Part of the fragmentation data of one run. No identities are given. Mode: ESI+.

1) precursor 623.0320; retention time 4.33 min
MINOR [<15%]: m/z 269.9375 289.9432 329.9575 331.9536 351.9615 353.9535 373.9647 395.9653 413.9756 415.9707 457.9836 478.9922 541.0106
MAJOR [>15%]: m/z 393.9702 455.9864 475.9926 477.9883 540.0055 558.0163 623.0322

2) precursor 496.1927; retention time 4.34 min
MINOR [<15%]: m/z 100.1170 107.0536 115.1376 120.0834 128.1478 141.0700 148.0788 153.0389 175.1154 185.0567 187.0507 188.0712 203.0711 203.1048 204.0701 218.1047 219.1126 221.0813 233.1655 247.1010 275.0959 293.0984 313.1538 388.2657
MAJOR [>15%]: m/z 114.1308 217.0976 245.0934 246.0971

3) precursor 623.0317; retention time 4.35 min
MINOR [<15%]: m/z 269.9362 287.9489 289.9430 331.9543 351.9609 353.9547 395.9646 413.9763 415.9716 457.9823 478.9911 541.0079 559.0189
MAJOR [>15%]: m/z 393.9695 455.9863 475.9939 477.9884 540.0056 558.0164 623.0328

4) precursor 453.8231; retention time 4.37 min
MINOR [<15%]: m/z 104.1113 118.1251 184.1543 186.1672 192.0657 197.1302 199.1505 202.1666 212.1483 215.1770 248.0527 249.0616 298.2125 299.2187 310.2116 325.2285 381.2909 395.2657 410.2768 423.2955 437.3036
MAJOR [>15%]: m/z 183.1524 185.1673 201.1602 211.1447 213.1615 324.2254 409.2810

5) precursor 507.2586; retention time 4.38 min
MINOR [<15%]: m/z 157.0790 159.0949 185.0581 187.1090 188.0722 204.0726 205.0957 269.1034 270.1201 271.1251 272.1779 284.1259 299.1580 303.1528 344.1426 369.2277 412.2398 442.1989 469.1942 486.2126
MAJOR [>15%]: m/z 175.0742 203.0695 270.1605 271.1642 298.1549 302.1494 411.2374 441.1931

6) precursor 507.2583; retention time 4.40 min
MINOR [<15%]: m/z 114.1322 115.0525 130.0697 159.0934 159.1149 185.0594 188.0734 205.0941 256.1326 269.1093 282.1595 284.1237 299.1536 303.1535 369.2264 412.2388 415.2388 429.1934 486.2108
MAJOR [>15%]: m/z 157.0765 175.0725 203.0668 270.1592 271.1619 298.1554 302.1485 411.2377 441.1891

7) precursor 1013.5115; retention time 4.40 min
MINOR [<15%]: m/z 270.1028 299.1519 303.1530 415.2288 416.2352 417.1960 442.1971 487.2151 554.2815 599.2946 714.3867 775.3925 787.3383 872.4305 985.5110 986.5376
MAJOR [>15%]: m/z 270.1604 298.1529 302.1494 411.2377 412.2448 441.1901 486.2149 712.3845 713.3853 900.4352 901.4407 1013.5123

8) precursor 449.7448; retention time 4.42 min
MINOR [<15%]: m/z 114.0957 130.0686 158.0798 160.1180 183.1511 187.1086 205.0986 269.1057 270.1128 299.1579 303.1496 307.2007 327.1120 344.1374 353.1472 412.2459 441.1893 442.1948 447.1380
MAJOR [>15%]: m/z 157.0779 159.0956 159.1149 188.0733 270.1606 271.1638 298.1546 302.1498 411.2371

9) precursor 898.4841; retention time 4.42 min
MINOR [<15%]: m/z 157.0795 271.1619 299.1564 303.1521 344.1379 373.1813 416.2356 441.1881 487.2202 599.3007 672.3165 714.3872 757.4016 785.3976 786.4038 839.4417 870.4946 871.4909
MAJOR [>15%]: m/z 270.1598 298.1550 302.1496 411.2371 412.2416 415.2314 486.2127 712.3827 713.3846 898.4844

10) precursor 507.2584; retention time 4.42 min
MINOR [<15%]: m/z 130.0554 157.0778 159.0935 162.0269 185.0596 188.0749 215.1424 269.1103 271.1596 284.1294 299.1592 303.1526 309.2185 327.2334 359.2042 369.2330 397.2147 412.2376 442.1961 469.2850 505.3118
MAJOR [>15%]: m/z 175.0731 203.0669 270.1601 298.1535 302.1503 411.2353 441.1911

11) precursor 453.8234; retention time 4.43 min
MINOR [<15%]: m/z 104.1120 118.1269 159.1152 184.1515 200.1479 202.1624 216.1798 271.1624 279.1369 284.1953 296.1988 298.2109 323.2502 381.2811 410.2839 451.2826
MAJOR [>15%]: m/z 171.1509 183.1511 185.1663 199.1451 201.1610 211.1450 212.1466 213.1615 215.1763 324.2264 325.2313 409.2816

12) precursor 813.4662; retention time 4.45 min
MINOR [<15%]: m/z 127.0899 183.1501 187.0884 201.1581 211.1462 217.1175 221.0836 222.0831 227.1825 245.1198 259.1595 263.1267 272.1804 300.1801 303.1492 304.1610 325.1932 337.1502 399.1893 400.2420 415.2318 512.3196 601.2699
MAJOR [>15%]: m/z 258.1584 286.1552 287.1584 302.1490 399.2376

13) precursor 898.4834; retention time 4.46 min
MINOR [<15%]: m/z 211.1446 271.1613 299.1573 303.1535 344.1411 442.1939 487.2143 599.2960 601.2616 714.3910 757.4075 758.4069 785.4017 786.4036 839.4451 870.4882 871.4911
MAJOR [>15%]: m/z 270.1596 298.1540 302.1495 411.2382 412.2410 415.2333 441.1897 486.2122 712.3835 713.3868 898.4846

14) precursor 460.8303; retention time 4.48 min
MINOR [<15%]: m/z 118.1258 159.1148 183.1194 184.1539 186.1686 197.1676 199.1823 201.1607 212.1496 214.1667 216.1803 227.1772 298.2125 325.2301 336.2527 337.1499 381.2879 395.2609 410.2840 411.2993 423.2985
MAJOR [>15%]: m/z 183.1508 185.1664 211.1452 213.1609 215.1765 324.2278 409.2812

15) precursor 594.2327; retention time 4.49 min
MINOR [<15%]: m/z 145.1034 157.1039 171.1181 173.1308 175.0777 177.0957 189.1276 199.1126 200.1178 203.1091 204.0773 227.1094 235.1347 246.1189 264.1339 270.0998 281.1393 325.1931 334.1430 436.1761
MAJOR [>15%]: m/z 203.0712 217.1231 221.0815 222.0860 245.1185 263.1307 268.0970 269.1010

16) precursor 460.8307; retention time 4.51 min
MINOR [<15%]: m/z 118.1267 159.1175 184.1548 197.1668 199.1819 201.1568 212.1470 214.1663 216.1808 280.2023 298.2113 299.2163 323.2413 326.2396 338.1545 381.2882 395.2578 410.2784 423.2961
MAJOR [>15%]: m/z 183.1508 185.1666 211.1452 213.1609 215.1766 324.2269 325.2293 337.1509 409.2794

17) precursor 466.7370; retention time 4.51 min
MINOR [<15%]: m/z 114.0967 114.1312 130.0699 187.1129 189.0742 205.0975 227.1757 257.1074 269.1097 306.1576 337.1512 338.1547 344.1384 345.1379 441.1924 442.1955 446.2239
MAJOR [>15%]: m/z 120.0849 157.0779 159.0947 159.1151 188.0723 302.1480 304.1442 305.1475 332.1390 333.1424 445.2233

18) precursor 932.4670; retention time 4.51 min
MINOR [<15%]: m/z 157.0777 205.0974 269.1077 303.1542 305.1492 333.1394 415.2333 429.1938 441.1901 486.2129 487.2196 631.3470 633.2753 748.3712 791.3851 819.3760 905.4774 906.4730
MAJOR [>15%]: m/z 302.1508 304.1435 332.1388 445.2215 446.2250 630.3470 746.3682 747.3694 904.4752 932.4683

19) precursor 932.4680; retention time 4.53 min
MINOR [<15%]: m/z 303.1535 305.1486 333.1423 344.1442 373.1900 415.2348 441.1902 447.2318 486.2123 542.2749 630.3468 631.3439 633.2797 748.3748 791.3892 792.3953 819.3771 873.4280 904.4727 905.4754
MAJOR [>15%]: m/z 302.1504 304.1441 332.1384 445.2224 446.2253 746.3661 747.3698 932.4682

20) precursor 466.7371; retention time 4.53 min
MINOR [<15%]: m/z 114.0945 130.0689 145.1023 160.1163 185.0732 187.1066 201.1655 205.0977 219.1742 269.1072 303.1523 306.1463 327.1183 344.1393 403.2074 441.1956 446.2202
MAJOR [>15%]: m/z 120.0846 157.0779 159.0943 159.1154 188.0716 302.1489 304.1434 305.1463 332.1395 333.1419 445.2204

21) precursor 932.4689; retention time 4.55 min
MINOR [<15%]: m/z 157.0779 205.0991 305.1456 333.1422 344.1407 416.2362 441.1900 442.1933 447.2316 486.2114 487.2143 633.2795 748.3739 791.3904 819.3879 873.4268 905.4754
MAJOR [>15%]: m/z 302.1499 303.1522 304.1447 332.1388 415.2321 445.2221 446.2249 746.3663 747.3715 904.4730 932.4710

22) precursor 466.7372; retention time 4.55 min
MINOR [<15%]: m/z 114.0950 120.0840 130.0695 187.1083 187.1506 199.1487 201.1656 203.1431 205.0985 211.1427 213.1669 219.1760 269.1070 303.1522 344.1364 405.3170 441.1917 442.1913 446.2278
MAJOR [>15%]: m/z 157.0787 159.1150 188.0725 302.1501 304.1441 305.1503 332.1391 333.1415 445.2230

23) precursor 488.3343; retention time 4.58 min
MINOR [<15%]: m/z 118.1268 130.0692 141.1056 159.0919 159.1199 170.1051 173.1416 183.1519 189.1268 191.0364 201.1632 216.1813 217.1223 219.1389 263.1262 269.1663 282.1804 325.2223 354.2220 409.2831 478.2989 486.2078
MAJOR [>15%]: m/z 169.0994 211.1463 215.1770 268.1651 324.2289 353.2178

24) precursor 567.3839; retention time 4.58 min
MINOR [<15%]: m/z 118.1265 183.1509 197.0915 197.1658 201.1601 212.1470 213.1621 215.1208 216.1794 217.1821 270.1437 298.2104 325.2316 328.2054 398.2721 410.2819 427.2722 512.3235 525.3407 527.3354
MAJOR [>15%]: m/z 211.1451 214.1192 215.1759 324.2276 327.2011 409.2813 426.2703 511.3228

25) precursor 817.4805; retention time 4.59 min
MINOR [<15%]: m/z 114.1338 123.0454 173.0959 178.1285 199.1123 203.0767 205.1091 215.1807 221.0784 222.0898 230.0899 245.1184 281.1407 302.1458 303.1584 327.1090 353.2307 370.1497 409.2586 457.2373 470.1769 503.2979 535.2480 589.3239 704.4044 772.4601 815.3106
MAJOR [>15%]: m/z 817.4838

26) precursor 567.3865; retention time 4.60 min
MINOR [<15%]: m/z 118.1278 128.1115 183.1513 197.0930 197.1660 201.1624 212.1485 213.1607 215.1227 216.1802 221.0791 298.2101 325.2307 328.2049 381.2800 398.2729 409.2787 410.2838 427.2746 512.3283 527.3391
MAJOR [>15%]: m/z 211.1447 214.1203 215.1763 324.2279 327.2028 426.2695 511.3245

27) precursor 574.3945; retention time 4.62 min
MINOR [<15%]: m/z 118.1269 183.1511 194.0830 201.1608 211.1130 211.1453 212.1487 213.1629 216.1787 229.1368 245.1193 325.2310 342.2160 409.2802 410.2819 412.2906 426.2735 441.2889 442.2888 454.3003 526.3394
MAJOR [>15%]: m/z 215.1761 228.1356 324.2263 341.2161 440.2852 525.3372

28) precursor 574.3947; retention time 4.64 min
MINOR [<15%]: m/z 114.1304 118.1280 183.1508 197.1685 200.1397 201.1590 211.1086 213.1559 214.1525 215.1432 216.1795 217.1818 221.0822 229.1364 325.2319 342.2215 409.2780 412.2917 423.2537 441.2874 526.3412
MAJOR [>15%]: m/z 211.1451 215.1759 228.1353 324.2278 341.2164 440.2845 525.3424

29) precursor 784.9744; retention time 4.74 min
MINOR [<15%]: m/z 184.0746 205.0984 221.0775 229.1564 261.1978 270.1609 289.1909 298.1523 303.1487 370.1956 388.2532 403.2702 407.2445 411.2390 412.2432 415.2292 469.2668 470.2766 515.2932 516.3614 554.3104 784.9736
MAJOR [>15%]: m/z 114.1318 302.1469 402.2758 515.3594 712.3812 713.3808

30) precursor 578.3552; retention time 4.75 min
MINOR [<15%]: m/z 204.0732 214.1199 260.1798 353.2255
MAJOR [>15%]: m/z 145.1030 157.0993 183.1502 192.1032 193.1039 203.0721 215.1221 215.1793 217.1239 221.0824 227.1090 228.1342 235.1339 245.1192 253.1499 255.1333 263.1297 281.1401 338.2072 341.2138 352.2252 437.2770 438.2751 465.2751

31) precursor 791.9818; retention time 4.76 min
MINOR [<15%]: m/z 115.1342 224.1669 245.0929 261.1969 270.1471 289.1928 293.0935 298.1515 303.1553 313.1508 314.1639 361.1600 383.2250 388.2681 403.2769 411.2353 412.2354 415.2323 483.2816 567.3516 791.9809
MAJOR [>15%]: m/z 114.1322 302.1513 402.2744 529.3743 530.3792 712.3857 713.3815

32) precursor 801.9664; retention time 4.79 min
MINOR [<15%]: m/z 178.0628 221.0827 231.0161 251.0713 261.1986 281.1413 332.1367 352.1591 353.1440 364.1736 388.2571 397.1035 445.2177 529.3771 570.1755 706.2319 748.3798 801.9667
MAJOR [>15%]: m/z 114.1326 115.1334 263.1197 289.1959 302.1502 402.2719 515.3564 516.3627 746.3676 747.3743

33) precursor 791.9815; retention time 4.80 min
MINOR [<15%]: m/z 115.1347 261.1952 270.1602 289.1930 290.1931 298.1541 303.1507 343.2086 353.1458 388.2569 403.2747 411.2386 412.2407 415.2325 463.1357 530.3792 531.3759 713.3844 714.3907 730.4694
MAJOR [>15%]: m/z 114.1322 302.1504 402.2738 529.3733 712.3843 791.9799

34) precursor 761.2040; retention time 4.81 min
MINOR [<15%]: m/z 163.0442 167.0701 179.0648 184.0781 194.0843 203.0729 205.0605 217.1233 220.0614 221.0821 232.0211 233.0166 235.1371 245.1095 248.0567 263.1066 337.1471 369.1119 371.1212 388.1237 532.1968 668.2656 669.2574
MAJOR [>15%]: m/z 178.0643 231.0135 251.0672 341.1133 531.1962

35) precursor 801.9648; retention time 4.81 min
MINOR [<15%]: m/z 100.1177 205.0545 221.0828 233.0104 245.1125 275.1779 501.3376 569.1790 705.2487 707.2419 748.3636
MAJOR [>15%]: m/z 114.1316 178.0639 179.0678 231.0153 251.0671 302.1484 303.1537 332.1395 388.2596 402.2711 445.2152 515.3585 516.3589 706.2314 746.3680 747.3738 801.9719

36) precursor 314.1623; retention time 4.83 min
MINOR [<15%]: m/z 107.0534 112.0667 125.0737 147.0470 149.0839 153.0678 161.0845 171.1245 175.1434 176.0708 177.0743 188.0546 189.0793 190.1155 201.0970 204.0861 219.1076 247.1018 255.1735
MAJOR [>15%]: m/z 146.0637 148.0785 160.0771 189.1057 203.0805 217.0978 218.1047 245.0914 246.0965

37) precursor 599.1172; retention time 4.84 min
MINOR [<15%]: m/z 100.1168 175.0674 183.1497 201.1631 211.1451 215.1728 229.0503 245.0934 246.0995 257.1383 284.1550 301.0634 321.1257 358.1737 369.2136 415.1770 443.2184 514.0841 515.0891 539.1144 556.0985 559.1057
MAJOR [>15%]: m/z 256.1291 258.0543 300.0629 557.1080 558.1135 599.1199

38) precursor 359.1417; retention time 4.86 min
MINOR [<15%]: m/z 105.0755 107.0542 107.0957 125.0737 131.0887 145.1044 148.0786 171.0721 173.0993 183.1190 197.1316 199.1166 214.1149 218.1015 219.0840 226.1215 229.0986 245.0938 254.1162 255.1469 269.1266 311.1366 313.2147
MAJOR [>15%]: m/z 153.0421 201.1036 217.0979 283.1440 284.1505

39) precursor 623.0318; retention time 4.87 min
MINOR [<15%]: m/z 125.9959 269.9360 287.9466 289.9434 290.9284 291.9399 331.9534 333.9470 351.9599 353.9544 373.9641 395.9662 415.9720 457.9828 478.9870 541.0080 559.0183
MAJOR [>15%]: m/z 393.9710 413.9765 455.9878 475.9928 477.9891 540.0057 558.0165 623.0316

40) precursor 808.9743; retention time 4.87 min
MINOR [<15%]: m/z 115.1348 257.1155 261.1978 289.1913 290.1967 303.1511 332.1404 335.2158 343.2061 370.1991 403.2770 415.2300 445.2242 446.2291 455.2490 456.2575 497.3242 746.4766 747.3650 748.3717 806.5035
MAJOR [>15%]: m/z 114.1324 302.1509 402.2738 529.3714 530.3806 746.3656 808.9731

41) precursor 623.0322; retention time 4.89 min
MINOR [<15%]: m/z 125.9962 269.9361 287.9461 289.9443 290.9291 309.9512 329.9568 331.9533 333.9496 351.9606 353.9547 373.9626 391.9716 413.9763 415.9698 457.9811 478.9891 541.0082 559.0204
MAJOR [>15%]: m/z 393.9700 455.9874 475.9928 477.9879 540.0057 558.0168 623.0316

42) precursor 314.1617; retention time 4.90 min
MINOR [<15%]: m/z 102.0986 105.0369 112.0703 125.0758 131.0852 149.0877 155.0847 161.1087 173.0991 188.0808 190.1092 193.0760 201.0991 202.1087 219.1090 268.2610
MAJOR [>15%]: m/z 107.0557 146.0628 148.0747 160.0769 176.0702 189.0798 189.1017 203.0805 217.0966 218.1053 245.0916 246.0979

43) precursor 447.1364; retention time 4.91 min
MINOR [<15%]: m/z 105.0749 114.0988 119.0877 133.0678 183.1177 185.0970 203.0703 268.0800 269.0853 339.1521 353.1469 354.1517 445.3110
MAJOR [>15%]: m/z 337.1506 338.1570

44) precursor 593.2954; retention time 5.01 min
MINOR [<15%]: m/z 149.0978 159.0832 171.1258 185.1004 189.1291 201.1204 204.0750 211.1460 218.1292 222.0876 226.1196 246.1202 259.1348 270.1601 271.1349 281.1369 310.2134 337.1518 591.3635
MAJOR [>15%]: m/z 173.1360 175.0754 199.1153 203.0717 217.1226 221.0820 227.1061 245.1187 263.1248

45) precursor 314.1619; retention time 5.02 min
MINOR [<15%]: m/z 107.0538 111.0599 112.0681 125.0743 134.0633 140.0587 149.0873 153.0697 161.0814 161.1111 173.1095 174.0595 175.0884 188.0698 190.1066 201.1033 204.0842 219.1096
MAJOR [>15%]: m/z 146.0632 148.0781 160.0783 176.0737 189.1020 203.0829 217.0977 218.1049 245.0926 246.0985

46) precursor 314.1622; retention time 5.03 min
MINOR [<15%]: m/z 107.0559 111.0611 112.0671 132.0839 134.0621 140.0619 144.0830 147.0475 147.0689 149.0889 161.0843 175.0890 188.0730 190.1071 201.1038 202.1080 219.1107 246.0966
MAJOR [>15%]: m/z 125.0751 146.0630 148.0783 160.0781 176.0723 189.1041 203.0825 217.0981 218.1062 245.0926

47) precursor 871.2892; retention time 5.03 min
MINOR [<15%]: m/z 385.1514 447.1371
MAJOR [>15%]: m/z 337.1522 338.1552 384.1476

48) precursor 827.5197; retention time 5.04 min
MINOR [<15%]: m/z 100.1156 156.1766 221.0826 228.1740 241.1956 263.1284 281.1382 290.1967 302.1509 303.1603 385.1492 403.2854 409.2186 410.2226 412.2548 426.2421 447.1325 523.3115 529.3829 530.3855 539.3399
MAJOR [>15%]: m/z 114.1315 289.1901 337.1513 338.1551 384.1469 402.2746 827.5237

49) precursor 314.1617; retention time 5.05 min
MINOR [<15%]: m/z 111.0488 134.0661 147.0605 149.0833 173.1068 175.0905 176.0796 189.0811 190.0838 195.1015 201.1031 202.0947 203.0829 230.1460 238.1208
MAJOR [>15%]: m/z 107.0560 146.0618 148.0794 160.0761 185.0757 189.1008 199.1526 209.1178 210.1210 217.0999 218.1066 245.0912 246.0982

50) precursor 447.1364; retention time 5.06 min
MINOR [<15%]: m/z 105.0747 131.0884 133.1079 137.0989 159.1169 162.1483 171.1146 175.1566 185.1332 189.1466 217.1203 243.1463 245.0960 246.1113 268.0838 269.0979 270.1461 270.1812 274.1337 300.1971 330.1652 384.1706 390.1825 396.1811 407.2567
MAJOR [>15%]: m/z 188.1442 337.1523 338.1559

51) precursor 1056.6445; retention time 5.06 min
MINOR [<15%]: m/z 146.9859 184.0725 217.1269 221.0808 248.2119 250.0775 251.1317 293.0963 294.0973 324.2296 344.1886 355.1940 414.2095 454.2658 469.2957 554.3256 567.3417 583.2692 590.8650 660.2422 670.6477 679.1724 701.2172 775.3433 840.6193 1053.4659 1054.6227
MAJOR [>15%]: m/z 1056.6504

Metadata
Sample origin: Trachymyrmex septentrionalis fungus garden with Trichoderma
Mass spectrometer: impact
Study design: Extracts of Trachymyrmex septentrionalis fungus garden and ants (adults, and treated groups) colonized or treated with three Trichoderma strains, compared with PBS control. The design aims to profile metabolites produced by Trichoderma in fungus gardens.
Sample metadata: treatment: Trichoderma sp. JKS1884; material: fungus garden; extract: dichloromethane-methanol 2:1
Study: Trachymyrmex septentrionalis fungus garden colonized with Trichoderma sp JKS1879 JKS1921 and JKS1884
